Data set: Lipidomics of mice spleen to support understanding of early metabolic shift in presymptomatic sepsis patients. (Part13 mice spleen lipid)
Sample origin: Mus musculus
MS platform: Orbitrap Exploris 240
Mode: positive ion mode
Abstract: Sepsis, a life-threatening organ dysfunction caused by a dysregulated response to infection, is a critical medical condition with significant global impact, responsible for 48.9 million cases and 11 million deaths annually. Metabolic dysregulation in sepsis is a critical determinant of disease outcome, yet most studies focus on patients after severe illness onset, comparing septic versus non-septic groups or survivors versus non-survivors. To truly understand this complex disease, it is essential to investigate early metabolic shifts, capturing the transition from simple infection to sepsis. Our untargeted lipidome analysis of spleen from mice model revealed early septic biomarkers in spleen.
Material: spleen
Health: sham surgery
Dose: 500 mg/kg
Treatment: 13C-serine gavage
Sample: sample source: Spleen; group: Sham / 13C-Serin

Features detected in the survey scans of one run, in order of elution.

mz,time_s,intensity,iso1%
950.248,557,2.2e5,65
482.405,558,3.0e5,-
563.467,558,2.5e5,30
767.050,558,2.4e5,-
1194.818,559,1.1e6,76
1216.752,559,6.2e5,-
1222.849,559,3.9e5,-
1236.858,560,2.5e5,69
1215.746,561,7.0e5,-
1217.750,561,3.6e5,-
1199.772,561,2.8e5,95
776.560,561,1.2e6,-
863.638,561,4.9e5,31
760.238,563,8.1e5,74
1223.851,563,3.0e5,-
770.062,564,2.1e5,-
837.217,565,3.7e5,-
760.443,565,3.1e5,-
748.529,565,2.4e5,-
977.515,565,2.2e5,-
798.541,565,2.6e6,-
706.574,565,1.1e6,45
835.222,565,6.8e5,-
916.548,565,4.8e5,59
819.636,565,4.1e5,-
944.539,565,3.8e5,-
919.558,565,3.3e5,66
840.527,565,2.9e5,-
716.525,565,2.2e5,-
980.516,565,2.2e5,-
700.528,566,2.4e6,46
726.543,566,2.3e6,48
761.497,566,7.5e5,-
783.067,566,3.8e5,-
880.533,567,2.6e5,-
987.548,567,2.2e5,58
834.219,567,8.3e5,-
836.218,567,6.3e5,-
1160.234,567,2.6e5,-
771.573,567,2.6e5,142
